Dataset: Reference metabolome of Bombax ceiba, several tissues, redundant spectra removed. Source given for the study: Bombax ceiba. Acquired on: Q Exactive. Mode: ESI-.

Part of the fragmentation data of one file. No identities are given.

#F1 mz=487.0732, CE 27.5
| m/z | rel. int. |
|---|---|
| 153.018 | 100 |
| 125.023 | 99 |
| 139.003 | 98 |
| 469.063 | 97 |
| 487.071 | 93 |
| 141.018 | 92 |
| 111.008 | 91 |
| 193.014 | 88 |
| 287.020 | 87 |
| 181.014 | 83 |
| 305.030 | 75 |
| 209.008 | 71 |
| 177.019 | 70 |
| 203.034 | 68 |
| 277.034 | 67 |
| 453.066 | 67 |
| 137.024 | 65 |
| 275.020 | 63 |

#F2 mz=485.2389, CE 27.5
| m/z | rel. int. |
|---|---|
| 111.008 | 100 |
| 295.228 | 81 |
| 135.029 | 28 |
| 75.007 | 25 |
| 296.231 | 12 |
| 173.008 | 10 |
| 87.007 | 9 |
| 277.217 | 8 |
| 195.138 | 8 |
| 59.012 | 6 |
| 99.007 | 3 |
| 89.023 | 3 |
| 71.012 | 3 |
| 112.011 | 2 |
| 57.033 | 2 |
| 67.018 | 2 |
| 72.992 | 2 |

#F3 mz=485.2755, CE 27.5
| m/z | rel. int. |
|---|---|
| 59.012 | 100 |
| 111.007 | 2 |

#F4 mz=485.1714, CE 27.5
| m/z | rel. int. |
|---|---|
| 143.045 | 100 |
| 485.171 | 89 |
| 272.089 | 75 |
| 128.034 | 71 |
| 254.078 | 58 |
| 126.037 | 32 |
| 74.023 | 31 |
| 179.045 | 29 |
| 210.088 | 28 |
| 99.055 | 28 |
| 467.159 | 18 |
| 356.128 | 16 |
| 86.024 | 15 |
| 58.028 | 15 |
| 327.051 | 15 |
| 447.093 | 14 |
| 59.013 | 11 |
| 146.045 | 9 |

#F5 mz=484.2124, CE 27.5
| m/z | rel. int. |
|---|---|
| 306.077 | 100 |
| 143.045 | 91 |
| 128.034 | 63 |
| 272.089 | 47 |
| 254.078 | 31 |
| 160.007 | 26 |
| 74.023 | 24 |
| 99.055 | 21 |
| 179.046 | 20 |
| 288.066 | 16 |
| 210.088 | 15 |
| 58.028 | 12 |
| 177.033 | 11 |
| 86.024 | 10 |
| 146.045 | 9 |
| 87.055 | 7 |
| 153.066 | 7 |
| 167.045 | 7 |

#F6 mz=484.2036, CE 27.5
| m/z | rel. int. |
|---|---|
| 61.987 | 100 |

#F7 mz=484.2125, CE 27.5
| m/z | rel. int. |
|---|---|
| 306.076 | 100 |
| 143.045 | 87 |
| 128.034 | 63 |
| 272.089 | 48 |
| 254.078 | 32 |
| 160.007 | 26 |
| 74.023 | 24 |
| 99.055 | 20 |
| 179.046 | 19 |
| 210.088 | 16 |
| 288.066 | 14 |
| 58.028 | 10 |
| 177.033 | 9 |
| 86.023 | 8 |
| 146.045 | 8 |
| 153.066 | 7 |
| 307.079 | 7 |
| 135.055 | 6 |

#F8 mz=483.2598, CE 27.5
| m/z | rel. int. |
|---|---|
| 59.013 | 100 |

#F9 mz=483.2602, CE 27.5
| m/z | rel. int. |
|---|---|
| 59.013 | 100 |

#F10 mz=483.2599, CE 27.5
| m/z | rel. int. |
|---|---|
| 59.013 | 100 |
| 121.028 | 10 |
| 71.012 | 5 |
| 73.028 | 5 |
| 101.023 | 4 |
| 401.088 | 4 |

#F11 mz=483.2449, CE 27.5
| m/z | rel. int. |
|---|---|
| 423.224 | 100 |
| 277.166 | 68 |
| 59.013 | 58 |
| 101.023 | 49 |
| 71.013 | 35 |
| 85.028 | 20 |
| 73.028 | 18 |
| 113.023 | 15 |
| 83.013 | 13 |
| 424.227 | 12 |
| 161.045 | 11 |
| 99.008 | 8 |
| 89.023 | 5 |
| 278.169 | 5 |
| 283.024 | 5 |
| 55.018 | 4 |
| 159.029 | 4 |
| 57.033 | 3 |

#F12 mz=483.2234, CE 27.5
| m/z | rel. int. |
|---|---|
| 111.008 | 100 |
| 173.008 | 7 |
| 87.008 | 6 |
| 112.011 | 3 |
| 57.033 | 2 |
| 67.018 | 2 |
